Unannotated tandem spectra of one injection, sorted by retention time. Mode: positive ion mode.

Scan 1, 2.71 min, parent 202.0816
MZ | height
----- | -----
115.053 | 0.164
117.056 | 1.000
118.064 | 0.681
128.061 | 0.375
129.069 | 0.607
130.065 | 0.409
143.072 | 0.346
146.060 | 0.212
156.080 | 0.628
157.087 | 0.154

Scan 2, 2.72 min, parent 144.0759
MZ | height
----- | -----
103.053 | 0.190
106.064 | 0.361
115.053 | 0.352
117.056 | 0.814
118.064 | 0.668
128.049 | 0.100
128.061 | 0.140
130.065 | 1.000
131.072 | 0.613
142.065 | 0.086

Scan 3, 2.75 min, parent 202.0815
MZ | height
----- | -----
115.053 | 0.168
117.056 | 1.000
118.064 | 0.710
128.061 | 0.377
129.069 | 0.624
130.065 | 0.399
143.072 | 0.340
146.060 | 0.220
156.080 | 0.650
157.087 | 0.171

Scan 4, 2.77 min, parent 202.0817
MZ | height
----- | -----
115.054 | 0.162
117.056 | 1.000
118.064 | 0.706
128.061 | 0.383
129.069 | 0.590
130.065 | 0.397
143.072 | 0.336
146.060 | 0.219
156.080 | 0.664
157.087 | 0.154

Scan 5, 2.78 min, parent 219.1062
MZ | height
----- | -----
117.057 | 0.904
118.064 | 0.731
128.061 | 0.233
129.069 | 0.576
130.065 | 0.504
132.080 | 0.261
143.072 | 0.350
146.060 | 0.506
156.080 | 1.000
158.096 | 0.289

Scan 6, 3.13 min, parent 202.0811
MZ | height
----- | -----
115.053 | 0.167
117.057 | 1.000
118.064 | 0.588
128.061 | 0.289
129.069 | 0.522
130.065 | 0.315
143.073 | 0.236
146.060 | 0.172
156.081 | 0.547
157.087 | 0.154

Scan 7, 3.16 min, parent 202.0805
MZ | height
----- | -----
115.054 | 0.147
117.057 | 1.000
118.064 | 0.674
128.062 | 0.367
129.069 | 0.622
130.065 | 0.368
143.072 | 0.319
146.060 | 0.180
156.080 | 0.603
157.087 | 0.124

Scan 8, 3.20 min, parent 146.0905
MZ | height
----- | -----
103.053 | 0.891
106.065 | 0.298
117.056 | 0.344
118.065 | 0.247
128.060 | 0.174
130.065 | 1.000
131.049 | 0.176
131.070 | 0.329
143.073 | 0.140
144.081 | 0.194

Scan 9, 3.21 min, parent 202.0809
MZ | height
----- | -----
115.054 | 0.186
117.056 | 1.000
118.064 | 0.593
128.061 | 0.340
129.069 | 0.631
130.065 | 0.339
143.072 | 0.343
146.060 | 0.174
156.080 | 0.652
157.086 | 0.151

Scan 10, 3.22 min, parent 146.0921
MZ | height
----- | -----
103.053 | 1.000
106.064 | 0.300
115.055 | 0.159
117.057 | 0.481
118.062 | 0.139
128.061 | 0.144
130.064 | 0.820
131.072 | 0.485
143.073 | 0.121
144.080 | 0.217

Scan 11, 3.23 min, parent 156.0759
MZ | height
----- | -----
106.991 | 0.152
115.053 | 0.364
117.056 | 0.666
127.052 | 0.147
128.061 | 1.000
129.069 | 0.627
130.065 | 0.555
142.064 | 0.132
143.072 | 0.751
154.066 | 0.355

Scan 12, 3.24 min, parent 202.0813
MZ | height
----- | -----
115.054 | 0.172
117.056 | 1.000
118.064 | 0.615
128.061 | 0.439
129.069 | 0.603
130.065 | 0.420
143.072 | 0.294
146.059 | 0.201
156.080 | 0.689
157.086 | 0.162

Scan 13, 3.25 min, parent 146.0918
MZ | height
----- | -----
103.053 | 0.625
106.064 | 0.299
117.057 | 0.385
118.065 | 0.148
128.061 | 0.186
130.064 | 1.000
131.072 | 0.667
143.072 | 0.249
144.081 | 0.144
146.095 | 0.175

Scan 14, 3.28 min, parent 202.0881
MZ | height
----- | -----
115.053 | 0.160
117.057 | 1.000
118.064 | 0.525
128.061 | 0.293
129.069 | 0.535
130.065 | 0.319
143.073 | 0.310
146.060 | 0.226
156.080 | 0.705
157.087 | 0.141

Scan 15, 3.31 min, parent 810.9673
MZ | height
----- | -----
126.054 | 0.220
128.070 | 0.302
138.054 | 0.528
168.065 | 0.187
170.081 | 0.759
188.092 | 1.000
204.087 | 0.143
218.066 | 0.215
421.145 | 0.119
608.228 | 0.183

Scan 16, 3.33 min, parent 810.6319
MZ | height
----- | -----
138.054 | 0.201
168.065 | 0.155
170.081 | 0.384
188.092 | 1.000
204.086 | 0.111
218.066 | 0.137
405.150 | 0.099
421.145 | 0.199
608.229 | 0.366
609.232 | 0.100

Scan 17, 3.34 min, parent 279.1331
MZ | height
----- | -----
103.020 | 0.186
191.085 | 0.621
192.093 | 0.896
193.096 | 0.131
202.078 | 0.234
203.085 | 0.323
204.092 | 0.168
205.100 | 0.144
220.088 | 1.000
221.091 | 0.153

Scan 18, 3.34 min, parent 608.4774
MZ | height
----- | -----
126.054 | 0.323
128.070 | 0.463
138.054 | 1.000
146.081 | 0.099
168.066 | 0.200
170.081 | 0.683
188.092 | 0.990
200.055 | 0.086
204.086 | 0.089
218.066 | 0.175

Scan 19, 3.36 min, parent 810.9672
MZ | height
----- | -----
138.054 | 0.249
168.066 | 0.173
170.081 | 0.431
188.092 | 1.000
204.087 | 0.115
218.066 | 0.134
405.152 | 0.112
421.146 | 0.215
608.229 | 0.425
609.233 | 0.108

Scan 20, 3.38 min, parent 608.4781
MZ | height
----- | -----
126.054 | 0.125
128.070 | 0.145
138.055 | 0.521
168.065 | 0.316
170.081 | 0.520
188.092 | 1.000
204.087 | 0.134
218.066 | 0.168
421.145 | 0.205
608.481 | 0.182

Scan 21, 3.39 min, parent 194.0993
MZ | height
----- | -----
98.058 | 0.135
124.111 | 0.111
135.030 | 0.168
136.036 | 0.116
147.053 | 0.156
149.046 | 1.000
150.053 | 0.344
154.072 | 0.142
164.057 | 0.170
179.079 | 0.140

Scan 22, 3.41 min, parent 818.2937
MZ | height
----- | -----
126.054 | 0.203
128.070 | 0.227
138.054 | 0.763
139.058 | 0.117
168.066 | 0.259
170.081 | 0.812
188.092 | 1.000
218.067 | 0.146
421.146 | 0.129
608.230 | 0.148

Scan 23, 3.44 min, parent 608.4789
MZ | height
----- | -----
128.070 | 0.123
138.055 | 0.527
168.067 | 0.192
170.081 | 0.471
188.092 | 1.000
189.095 | 0.104
204.087 | 0.153
218.066 | 0.186
421.145 | 0.136
608.482 | 0.172

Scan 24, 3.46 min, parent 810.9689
MZ | height
----- | -----
138.054 | 0.235
168.066 | 0.214
170.081 | 0.393
188.092 | 1.000
204.086 | 0.145
218.066 | 0.127
405.151 | 0.129
421.145 | 0.222
423.160 | 0.124
608.229 | 0.374

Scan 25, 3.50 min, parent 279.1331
MZ | height
----- | -----
103.020 | 1.000
130.086 | 0.667
144.101 | 0.652
191.086 | 0.566
192.093 | 0.891
202.078 | 0.198
203.086 | 0.278
205.100 | 0.158
216.105 | 0.292
220.088 | 0.890

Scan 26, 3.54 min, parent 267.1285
MZ | height
----- | -----
107.048 | 0.090
115.053 | 0.072
117.069 | 0.211
130.086 | 0.042
134.096 | 1.000
135.097 | 0.057
158.096 | 0.056
176.107 | 0.075
180.102 | 0.142
221.128 | 0.046

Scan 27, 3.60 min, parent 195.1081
MZ | height
----- | -----
98.058 | 0.159
121.075 | 0.158
135.091 | 0.830
136.099 | 1.000
137.102 | 0.123
149.107 | 0.951
150.114 | 0.398
154.074 | 0.100
164.106 | 0.102
177.101 | 0.121

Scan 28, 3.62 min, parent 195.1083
MZ | height
----- | -----
98.059 | 0.119
121.074 | 0.198
135.091 | 0.665
136.098 | 0.899
137.102 | 0.087
149.107 | 1.000
150.114 | 0.474
151.120 | 0.068
154.074 | 0.086
177.102 | 0.131

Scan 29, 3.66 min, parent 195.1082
MZ | height
----- | -----
98.058 | 0.088
121.075 | 0.216
122.083 | 0.066
135.091 | 0.696
136.099 | 1.000
137.102 | 0.107
149.107 | 0.842
150.114 | 0.382
151.119 | 0.067
177.102 | 0.135

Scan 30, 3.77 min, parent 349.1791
MZ | height
----- | -----
105.068 | 0.044
128.106 | 0.068
129.102 | 0.069
133.031 | 0.092
134.025 | 0.036
136.074 | 0.038
156.082 | 0.047
174.092 | 0.101
202.085 | 0.081
349.183 | 1.000

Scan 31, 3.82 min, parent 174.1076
MZ | height
----- | -----
103.051 | 0.111
115.052 | 0.111
117.057 | 0.169
117.069 | 0.114
128.106 | 0.461
130.064 | 1.000
131.072 | 0.569
132.100 | 0.532
146.096 | 0.307
159.067 | 0.311

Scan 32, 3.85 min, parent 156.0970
MZ | height
----- | -----
95.048 | 0.213
103.053 | 0.284
105.044 | 0.280
107.048 | 1.000
108.051 | 0.303
115.052 | 0.282
117.056 | 0.183
130.065 | 0.245
142.064 | 0.135
143.071 | 0.254

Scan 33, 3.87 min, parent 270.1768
MZ | height
----- | -----
107.048 | 0.381
114.091 | 0.507
120.056 | 0.242
131.972 | 0.409
134.096 | 0.572
135.092 | 0.239
141.968 | 0.368
163.086 | 0.533
196.094 | 1.000
205.097 | 0.367

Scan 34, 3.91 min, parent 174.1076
MZ | height
----- | -----
103.054 | 0.057
128.060 | 0.094
128.106 | 1.000
129.111 | 0.118
130.066 | 0.209
131.071 | 0.184
132.076 | 0.073
132.101 | 0.895
146.096 | 0.082
159.067 | 0.066

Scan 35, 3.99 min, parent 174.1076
MZ | height
----- | -----
110.060 | 0.058
115.054 | 0.072
117.055 | 0.056
117.069 | 0.081
128.106 | 1.000
129.108 | 0.086
130.066 | 0.175
131.072 | 0.163
132.101 | 0.982
146.096 | 0.063

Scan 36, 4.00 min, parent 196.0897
MZ | height
----- | -----
97.990 | 0.853
98.059 | 0.654
100.075 | 0.469
122.059 | 0.588
124.111 | 0.768
153.065 | 0.573
154.071 | 0.834
166.050 | 1.000
169.136 | 0.536
181.074 | 0.512

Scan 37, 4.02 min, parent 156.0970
MZ | height
----- | -----
104.050 | 0.266
107.048 | 0.455
108.012 | 0.260
113.963 | 0.552
115.052 | 0.539
119.000 | 0.260
128.061 | 1.000
129.068 | 0.480
130.065 | 0.286
143.071 | 0.526

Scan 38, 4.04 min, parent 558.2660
MZ | height
----- | -----
144.080 | 0.098
212.059 | 0.569
230.070 | 0.347
272.078 | 0.083
297.147 | 0.096
310.132 | 0.089
385.164 | 1.000
386.167 | 0.156
403.175 | 0.399
404.180 | 0.102

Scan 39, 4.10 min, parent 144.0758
MZ | height
----- | -----
95.059 | 0.247
103.053 | 1.000
113.027 | 0.149
115.054 | 0.552
117.055 | 0.965
118.068 | 0.287
130.064 | 0.253
131.070 | 0.385
134.920 | 0.241
144.079 | 0.471

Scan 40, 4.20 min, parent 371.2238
MZ | height
----- | -----
96.044 | 0.186
126.055 | 0.243
133.086 | 0.567
134.026 | 0.277
136.061 | 0.207
137.071 | 0.450
143.116 | 0.348
148.062 | 0.168
185.091 | 1.000
236.104 | 0.218

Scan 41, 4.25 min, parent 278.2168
MZ | height
----- | -----
114.091 | 0.405
142.086 | 0.217
185.165 | 0.139
192.093 | 0.338
205.101 | 0.161
213.162 | 0.139
220.088 | 1.000
221.092 | 0.165
230.198 | 0.241
235.111 | 0.137

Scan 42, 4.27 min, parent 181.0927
MZ | height
----- | -----
107.060 | 0.128
119.059 | 0.066
120.067 | 0.396
121.075 | 0.541
122.082 | 0.281
135.091 | 1.000
136.098 | 0.375
137.104 | 0.069
163.087 | 0.141
166.071 | 0.056

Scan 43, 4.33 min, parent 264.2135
MZ | height
----- | -----
103.053 | 0.132
114.090 | 1.000
120.080 | 0.167
142.085 | 0.188
192.092 | 0.182
203.085 | 0.129
217.076 | 0.272
219.092 | 0.153
220.087 | 0.219
262.097 | 0.329

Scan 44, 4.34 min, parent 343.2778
MZ | height
----- | -----
120.080 | 0.302
129.102 | 0.291
131.048 | 0.453
134.956 | 0.556
144.078 | 0.430
146.060 | 0.357
146.096 | 0.872
156.079 | 0.559
202.087 | 1.000
343.280 | 0.288

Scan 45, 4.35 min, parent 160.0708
MZ | height
----- | -----
104.048 | 0.712
115.054 | 0.719
116.049 | 0.395
116.978 | 0.503
117.056 | 1.000
128.059 | 0.419
131.070 | 0.353
132.044 | 0.641
132.081 | 0.461
142.067 | 0.341

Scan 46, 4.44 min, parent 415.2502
MZ | height
----- | -----
120.080 | 1.000
121.083 | 0.102
128.106 | 0.084
133.086 | 0.300
147.113 | 0.122
159.077 | 0.067
162.091 | 0.225
166.086 | 0.396
177.113 | 0.063
208.097 | 0.113

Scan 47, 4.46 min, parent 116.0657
MZ | height
----- | -----
95.050 | 0.126
101.037 | 0.112
102.045 | 0.130
103.053 | 1.000
105.044 | 0.323

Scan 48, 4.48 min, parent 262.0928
MZ | height
----- | -----
104.051 | 0.132
114.090 | 0.115
130.122 | 1.000
156.080 | 0.108
181.097 | 0.658
191.085 | 0.160
192.092 | 0.188
202.052 | 0.120
217.076 | 0.116
245.128 | 0.119

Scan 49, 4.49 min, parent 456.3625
MZ | height
----- | -----
116.069 | 0.266
120.080 | 0.971
129.102 | 0.321
149.072 | 0.292
202.053 | 1.000
220.065 | 0.285
246.051 | 0.479
252.061 | 0.492
394.196 | 0.331
453.211 | 0.649

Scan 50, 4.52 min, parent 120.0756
MZ | height
----- | -----
95.048 | 0.128
102.046 | 0.121
103.053 | 1.000
104.075 | 0.037
105.045 | 0.137
117.056 | 0.087
118.072 | 0.071

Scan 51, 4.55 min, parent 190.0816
MZ | height
----- | -----
103.053 | 0.494
104.058 | 0.034
117.056 | 0.033
120.080 | 1.000
121.083 | 0.118
131.049 | 0.074
143.072 | 0.034
144.080 | 0.116
163.086 | 0.063
164.105 | 0.052

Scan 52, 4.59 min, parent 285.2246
MZ | height
----- | -----
114.091 | 0.676
120.080 | 1.000
142.086 | 0.372
162.092 | 0.308
166.086 | 0.516
199.181 | 0.166
208.097 | 0.163
213.169 | 0.186
227.175 | 0.160
230.197 | 0.527

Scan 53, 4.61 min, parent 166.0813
MZ | height
----- | -----
95.047 | 0.012
102.046 | 0.020
103.053 | 0.893
104.056 | 0.087
105.044 | 0.058
107.048 | 0.024
118.064 | 0.014
119.071 | 0.019
120.080 | 1.000
121.083 | 0.100

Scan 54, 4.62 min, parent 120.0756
MZ | height
----- | -----
95.053 | 0.092
102.045 | 0.087
103.053 | 1.000
103.939 | 0.045
104.054 | 0.073
105.043 | 0.224
106.085 | 0.036
117.055 | 0.064
118.065 | 0.087
120.079 | 0.350

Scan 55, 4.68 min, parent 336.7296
MZ | height
----- | -----
104.052 | 0.144
114.091 | 1.000
142.086 | 0.730
169.134 | 0.130
202.166 | 0.139
217.137 | 0.501
245.131 | 0.477
315.250 | 0.944
316.250 | 0.266
336.734 | 0.173

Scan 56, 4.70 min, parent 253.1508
MZ | height
----- | -----
110.059 | 0.247
133.076 | 0.069
139.086 | 1.000
140.090 | 0.064
147.091 | 0.241
161.108 | 0.230
165.065 | 0.101
207.114 | 0.161
235.108 | 0.330
236.111 | 0.062

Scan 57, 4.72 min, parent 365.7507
MZ | height
----- | -----
110.071 | 0.047
114.090 | 0.147
128.106 | 0.049
131.048 | 0.058
134.026 | 1.000
135.029 | 0.049
142.086 | 0.107
227.174 | 0.050
327.249 | 0.078
350.159 | 0.045

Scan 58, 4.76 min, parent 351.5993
MZ | height
----- | -----
114.090 | 0.073
142.085 | 0.211
188.176 | 0.094
213.160 | 0.172
227.176 | 0.065
313.752 | 1.000
314.254 | 0.353
314.754 | 0.102
326.244 | 0.144
343.283 | 0.090

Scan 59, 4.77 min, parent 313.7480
MZ | height
----- | -----
114.090 | 1.000
142.086 | 0.995
185.165 | 0.222
188.176 | 0.304
196.133 | 0.094
213.160 | 0.502
220.168 | 0.093
294.116 | 0.113
301.259 | 0.133
313.752 | 0.133

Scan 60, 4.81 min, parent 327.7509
MZ | height
----- | -----
110.070 | 0.094
114.090 | 1.000
142.086 | 0.740
199.181 | 0.157
202.166 | 0.093
217.136 | 0.076
227.175 | 0.179
245.132 | 0.094
315.251 | 0.488
316.253 | 0.090

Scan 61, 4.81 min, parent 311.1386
MZ | height
----- | -----
100.111 | 0.204
110.070 | 0.067
114.090 | 1.000
115.094 | 0.056
128.106 | 0.075
134.096 | 0.071
142.086 | 0.360
185.165 | 0.086
188.176 | 0.066
213.160 | 0.119

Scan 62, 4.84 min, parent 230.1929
MZ | height
----- | -----
95.083 | 0.114
103.053 | 0.312
105.069 | 1.000
109.099 | 0.133
110.070 | 0.383
112.074 | 0.107
130.064 | 0.101
161.107 | 0.158
165.024 | 0.142
202.079 | 0.167

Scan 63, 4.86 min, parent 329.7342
MZ | height
----- | -----
114.090 | 1.000
142.086 | 0.928
171.149 | 0.132
188.176 | 0.316
196.133 | 0.107
217.137 | 0.307
236.154 | 0.085
245.132 | 0.593
301.260 | 0.101
329.738 | 0.158

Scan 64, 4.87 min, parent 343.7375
MZ | height
----- | -----
100.111 | 0.207
104.052 | 0.138
114.090 | 1.000
142.086 | 0.920
203.121 | 0.192
217.137 | 0.326
220.147 | 0.155
230.198 | 0.143
245.132 | 0.448
329.266 | 0.258

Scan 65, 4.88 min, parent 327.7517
MZ | height
----- | -----
114.090 | 1.000
142.086 | 0.951
171.149 | 0.169
188.176 | 0.298
196.133 | 0.106
217.137 | 0.316
236.154 | 0.083
245.132 | 0.545
301.260 | 0.097
315.250 | 0.078

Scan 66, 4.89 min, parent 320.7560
MZ | height
----- | -----
114.090 | 1.000
115.094 | 0.063
142.086 | 0.884
143.089 | 0.071
188.176 | 0.226
196.133 | 0.073
199.180 | 0.150
227.175 | 0.408
301.260 | 0.102
320.760 | 0.087

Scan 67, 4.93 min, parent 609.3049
MZ | height
----- | -----
142.084 | 0.100
213.161 | 0.120
326.246 | 0.165
334.763 | 1.000
335.264 | 0.459
335.763 | 0.109
343.282 | 0.399
456.364 | 0.166
555.434 | 0.103
609.308 | 0.959

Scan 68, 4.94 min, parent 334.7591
MZ | height
----- | -----
114.090 | 1.000
115.094 | 0.061
142.086 | 0.824
143.089 | 0.064
185.165 | 0.378
213.161 | 0.460
230.198 | 0.173
326.245 | 0.402
327.248 | 0.074
334.763 | 0.124

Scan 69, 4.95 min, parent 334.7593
MZ | height
----- | -----
114.090 | 1.000
115.094 | 0.061
142.086 | 0.861
143.089 | 0.067
185.165 | 0.437
213.161 | 0.509
230.198 | 0.181
326.245 | 0.465
327.248 | 0.086
334.763 | 0.159

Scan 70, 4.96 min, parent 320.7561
MZ | height
----- | -----
100.111 | 0.141
114.091 | 1.000
115.094 | 0.075
142.086 | 0.940
188.176 | 0.273
196.133 | 0.083
199.180 | 0.152
227.175 | 0.500
301.260 | 0.110
320.760 | 0.117

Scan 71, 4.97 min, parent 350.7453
MZ | height
----- | -----
114.090 | 0.898
142.086 | 0.735
169.133 | 0.123
213.169 | 0.099
217.137 | 0.404
230.197 | 0.149
245.132 | 0.433
343.281 | 1.000
344.284 | 0.192
350.749 | 0.159

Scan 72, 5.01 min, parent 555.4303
MZ | height
----- | -----
120.080 | 0.146
129.103 | 0.159
154.085 | 0.193
343.281 | 0.295
344.284 | 0.178
350.749 | 1.000
351.252 | 0.207
358.214 | 0.151
456.367 | 0.191
555.435 | 0.182

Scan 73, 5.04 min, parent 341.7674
MZ | height
----- | -----
114.091 | 1.000
115.094 | 0.064
142.086 | 0.792
199.180 | 0.303
213.169 | 0.109
227.175 | 0.329
230.198 | 0.156
326.255 | 0.092
340.259 | 0.331
341.771 | 0.118

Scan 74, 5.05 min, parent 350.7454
MZ | height
----- | -----
114.091 | 0.692
142.086 | 0.624
169.134 | 0.111
213.169 | 0.089
217.137 | 0.397
230.198 | 0.134
245.132 | 0.418
343.281 | 1.000
344.285 | 0.183
350.749 | 0.203

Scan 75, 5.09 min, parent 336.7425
MZ | height
----- | -----
100.111 | 0.033
114.091 | 1.000
131.128 | 0.047
142.086 | 0.815
185.165 | 0.064
199.181 | 0.300
213.169 | 0.111
227.175 | 0.342
230.198 | 0.153
326.255 | 0.106

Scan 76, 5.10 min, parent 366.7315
MZ | height
----- | -----
100.111 | 0.298
114.091 | 0.629
118.068 | 0.616
142.086 | 0.684
156.101 | 0.273
188.176 | 0.262
217.137 | 0.271
327.768 | 1.000
328.270 | 0.350
343.281 | 0.249

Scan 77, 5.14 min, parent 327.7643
MZ | height
----- | -----
100.111 | 0.658
114.090 | 1.000
128.106 | 0.470
142.086 | 0.923
156.101 | 0.461
188.176 | 0.328
199.180 | 0.266
227.175 | 0.511
315.276 | 0.124
327.768 | 0.191

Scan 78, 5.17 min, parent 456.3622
MZ | height
----- | -----
114.090 | 1.000
129.101 | 0.189
142.085 | 0.684
199.180 | 0.225
227.174 | 0.172
340.260 | 0.165
341.772 | 0.245
343.282 | 0.418
344.288 | 0.140
456.366 | 0.768

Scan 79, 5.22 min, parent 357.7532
MZ | height
----- | -----
100.111 | 1.000
114.090 | 0.415
128.106 | 0.113
142.086 | 0.350
156.101 | 0.086
217.137 | 0.146
230.197 | 0.088
245.132 | 0.179
343.281 | 0.420
357.757 | 0.151

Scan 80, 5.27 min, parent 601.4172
MZ | height
----- | -----
129.101 | 0.496
142.086 | 0.475
180.039 | 0.956
267.134 | 0.739
319.131 | 0.418
343.281 | 0.404
357.298 | 0.406
357.756 | 1.000
358.216 | 0.401
601.422 | 0.757

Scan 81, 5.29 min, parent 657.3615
MZ | height
----- | -----
100.111 | 0.141
129.102 | 0.148
144.080 | 0.201
210.148 | 0.141
331.081 | 0.622
332.083 | 0.409
340.261 | 0.140
348.779 | 0.173
453.341 | 0.136
657.366 | 1.000

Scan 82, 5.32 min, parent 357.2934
MZ | height
----- | -----
100.111 | 0.279
114.090 | 1.000
115.094 | 0.062
128.106 | 0.075
142.086 | 0.439
169.133 | 0.072
217.137 | 0.145
245.132 | 0.136
343.282 | 0.112
357.297 | 0.222

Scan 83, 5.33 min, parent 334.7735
MZ | height
----- | -----
100.111 | 1.000
114.091 | 0.402
128.106 | 0.597
142.086 | 0.360
156.101 | 0.538
199.180 | 0.151
202.191 | 0.183
227.176 | 0.252
241.191 | 0.174
334.776 | 0.165

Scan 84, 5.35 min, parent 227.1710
MZ | height
----- | -----
95.084 | 0.427
103.053 | 1.000
105.069 | 0.154
115.054 | 0.156
129.102 | 0.168
131.049 | 0.172
141.070 | 0.223
166.078 | 0.418
178.076 | 0.149
181.101 | 0.448

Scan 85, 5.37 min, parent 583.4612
MZ | height
----- | -----
114.090 | 0.759
129.102 | 0.196
130.048 | 0.200
142.085 | 0.707
144.078 | 0.202
156.104 | 0.154
227.175 | 0.407
340.259 | 0.397
357.299 | 0.198
583.465 | 1.000

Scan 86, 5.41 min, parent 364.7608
MZ | height
----- | -----
100.111 | 1.000
114.090 | 0.123
128.106 | 0.180
142.086 | 0.101
156.101 | 0.132
217.137 | 0.063
231.152 | 0.067
245.132 | 0.081
357.297 | 0.304
364.764 | 0.103

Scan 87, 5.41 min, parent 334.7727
MZ | height
----- | -----
100.111 | 1.000
114.091 | 0.455
128.106 | 0.615
142.086 | 0.488
156.101 | 0.546
199.180 | 0.193
202.191 | 0.368
227.175 | 0.244
241.191 | 0.235
334.775 | 0.184

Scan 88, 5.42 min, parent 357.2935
MZ | height
----- | -----
100.111 | 1.000
114.091 | 0.689
128.106 | 0.427
129.102 | 0.168
142.086 | 0.282
156.102 | 0.123
169.134 | 0.184
217.136 | 0.151
343.281 | 0.122
357.297 | 0.265

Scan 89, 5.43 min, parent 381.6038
MZ | height
----- | -----
100.111 | 1.000
129.102 | 0.119
156.101 | 0.128
245.133 | 0.100
354.271 | 0.118
360.275 | 0.129
372.231 | 0.152
375.937 | 0.149
377.939 | 0.098
379.769 | 0.097

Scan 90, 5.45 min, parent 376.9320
MZ | height
----- | -----
100.111 | 0.524
118.068 | 0.182
129.102 | 0.138
142.086 | 0.089
349.932 | 0.083
357.297 | 0.118
370.932 | 0.216
371.265 | 0.148
373.743 | 0.155
376.935 | 1.000

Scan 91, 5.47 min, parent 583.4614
MZ | height
----- | -----
100.110 | 0.464
129.101 | 0.695
142.085 | 0.345
227.178 | 0.220
257.197 | 0.265
355.782 | 0.297
369.954 | 0.294
385.292 | 0.379
553.924 | 0.549
554.421 | 1.000

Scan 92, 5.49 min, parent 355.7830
MZ | height
----- | -----
100.111 | 1.000
101.114 | 0.064
128.106 | 0.448
156.101 | 0.326
199.180 | 0.171
227.175 | 0.113
230.198 | 0.089
241.191 | 0.076
354.275 | 0.146
355.786 | 0.100

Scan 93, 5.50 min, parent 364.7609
MZ | height
----- | -----
100.111 | 1.000
114.091 | 0.255
128.106 | 0.117
142.086 | 0.220
156.102 | 0.084
217.137 | 0.078
231.153 | 0.077
245.132 | 0.095
357.297 | 0.322
364.765 | 0.121

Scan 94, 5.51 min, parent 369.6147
MZ | height
----- | -----
100.111 | 1.000
114.091 | 0.182
128.106 | 0.170
142.086 | 0.240
156.102 | 0.201
261.159 | 0.213
357.298 | 0.612
358.300 | 0.254
365.769 | 0.748
366.271 | 0.549

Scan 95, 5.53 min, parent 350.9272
MZ | height
----- | -----
100.111 | 1.000
114.091 | 0.163
128.106 | 0.289
142.086 | 0.189
156.102 | 0.373
199.180 | 0.376
227.176 | 0.354
241.191 | 0.107
340.260 | 0.310
343.281 | 0.093

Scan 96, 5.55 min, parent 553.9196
MZ | height
----- | -----
129.101 | 0.118
226.217 | 0.071
341.785 | 0.136
355.788 | 0.305
356.288 | 0.223
364.947 | 0.220
365.281 | 0.122
385.292 | 0.073
546.914 | 0.141
553.924 | 1.000

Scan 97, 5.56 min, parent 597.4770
MZ | height
----- | -----
100.110 | 0.135
114.090 | 0.427
128.106 | 0.433
142.086 | 0.363
156.101 | 0.351
227.176 | 0.325
354.276 | 0.368
371.309 | 0.210
563.938 | 0.210
597.479 | 1.000

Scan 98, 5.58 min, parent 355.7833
MZ | height
----- | -----
100.111 | 1.000
114.091 | 0.456
128.106 | 0.439
142.086 | 0.365
156.102 | 0.340
199.180 | 0.327
227.177 | 0.275
340.261 | 0.158
354.276 | 0.239
355.786 | 0.189

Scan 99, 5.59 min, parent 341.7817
MZ | height
----- | -----
100.111 | 1.000
128.106 | 0.582
156.102 | 0.567
199.181 | 0.117
202.191 | 0.254
224.164 | 0.092
227.175 | 0.088
241.191 | 0.242
329.291 | 0.091
341.784 | 0.160

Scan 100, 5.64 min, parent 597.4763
MZ | height
----- | -----
100.111 | 0.407
128.107 | 0.497
129.102 | 1.000
133.085 | 0.829
142.085 | 0.537
156.101 | 0.696
227.176 | 0.432
547.918 | 0.314
594.289 | 0.314
597.478 | 0.600

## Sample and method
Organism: Photorhabdus or Xenorhabdus
Instrument: impact
Preparation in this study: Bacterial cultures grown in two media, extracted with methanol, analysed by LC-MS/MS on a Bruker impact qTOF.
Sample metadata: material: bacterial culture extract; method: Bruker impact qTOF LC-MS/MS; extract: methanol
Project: PhotoXeno Thai screen
